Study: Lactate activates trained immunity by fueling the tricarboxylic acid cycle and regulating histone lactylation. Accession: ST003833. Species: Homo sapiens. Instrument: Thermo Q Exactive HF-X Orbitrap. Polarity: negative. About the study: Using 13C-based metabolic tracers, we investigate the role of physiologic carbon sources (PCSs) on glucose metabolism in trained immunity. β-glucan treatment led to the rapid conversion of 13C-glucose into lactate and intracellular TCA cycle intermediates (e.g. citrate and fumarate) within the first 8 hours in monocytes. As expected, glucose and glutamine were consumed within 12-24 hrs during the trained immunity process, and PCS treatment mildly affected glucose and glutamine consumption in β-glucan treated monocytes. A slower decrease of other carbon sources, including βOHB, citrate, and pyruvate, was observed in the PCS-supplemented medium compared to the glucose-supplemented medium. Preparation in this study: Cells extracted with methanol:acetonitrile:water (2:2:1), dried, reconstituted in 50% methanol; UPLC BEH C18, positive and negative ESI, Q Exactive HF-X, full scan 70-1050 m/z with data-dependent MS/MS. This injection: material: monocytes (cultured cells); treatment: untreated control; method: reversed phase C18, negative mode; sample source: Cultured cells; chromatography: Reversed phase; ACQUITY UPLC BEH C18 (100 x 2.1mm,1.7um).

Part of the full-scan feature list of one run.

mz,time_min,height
102.949,6.60,2.0e4
151.052,6.60,5.4e3
116.036,6.60,3.0e4
115.040,6.61,1.2e4
75.009,6.62,1.2e5
108.996,6.62,4.8e4
85.030,6.62,6.2e3
146.966,6.62,1.1e5
96.960,6.62,4.1e4
119.947,6.62,3.6e4
102.056,6.62,8.9e3
143.916,6.62,8.1e3
115.004,6.62,5.9e3
91.004,6.62,4.9e3
112.052,6.63,1.3e5
71.014,6.63,8.3e3
111.020,6.63,6.0e4
156.067,6.63,7.5e3
119.035,6.64,3.7e4
115.004,6.64,6.3e3
133.015,6.66,7.0e3
88.041,6.66,4.6e4
118.041,6.66,8.3e3
72.993,6.66,7.1e3
100.934,6.66,4.8e3
101.025,6.67,3.2e4
84.991,6.67,2.9e4
85.030,6.67,7.3e3
71.014,6.67,8.7e3
112.052,6.68,1.3e5
138.988,6.68,5.0e4
152.036,6.68,5.7e3
146.966,6.68,1.2e5
75.009,6.68,1.1e5
87.009,6.68,2.3e4
151.027,6.68,2.0e4
94.981,6.69,3.7e4
133.015,6.70,6.7e3
124.041,6.72,4.0e4
138.020,6.72,9.6e3
102.957,6.73,6.7e4
111.020,6.73,5.1e4
94.981,6.73,3.5e4
145.051,6.73,1.5e4
94.925,6.73,9.5e3
100.934,6.73,6.3e3
119.035,6.73,3.4e4
84.991,6.73,2.8e4
151.062,6.73,6.9e3
96.960,6.75,3.9e4
71.014,6.75,7.3e3
146.966,6.76,1.1e5
108.996,6.76,5.4e4
138.988,6.76,4.9e4
153.004,6.76,2.2e4
129.020,6.76,1.6e4
110.025,6.76,6.9e3
115.004,6.76,5.8e3
116.072,6.76,3.5e4
140.036,6.76,9.1e3
85.030,6.76,5.9e3
96.960,6.77,4.0e4
126.031,6.77,3.3e4
71.014,6.77,8.7e3
94.030,6.77,5.6e3
102.949,6.77,1.9e4
94.981,6.78,3.5e4
102.957,6.79,7.2e4
112.052,6.79,1.4e5
146.966,6.79,1.3e5
129.976,6.79,5.4e4
119.947,6.79,4.3e4
124.041,6.79,4.2e4
127.015,6.79,3.4e4
134.048,6.79,2.6e4
145.051,6.79,1.5e4
121.944,6.79,1.5e4
110.025,6.79,8.8e3
83.037,6.79,6.9e3
75.009,6.79,1.2e5
88.041,6.79,4.9e4
110.976,6.79,4.7e4
96.960,6.79,4.1e4
119.035,6.79,3.7e4
126.031,6.79,3.2e4
72.993,6.79,6.9e3
119.035,6.81,3.9e4
158.979,6.82,2.2e4
94.981,6.82,3.6e4
76.970,6.82,1.4e4
117.020,6.83,2.9e4
89.025,6.83,9.9e3
137.036,6.83,8.6e3
108.996,6.84,5.6e4
138.988,6.84,4.0e4
111.009,6.84,4.5e3
146.966,6.84,1.1e5
145.051,6.84,1.5e4
137.992,6.84,1.3e4
100.934,6.84,5.4e3
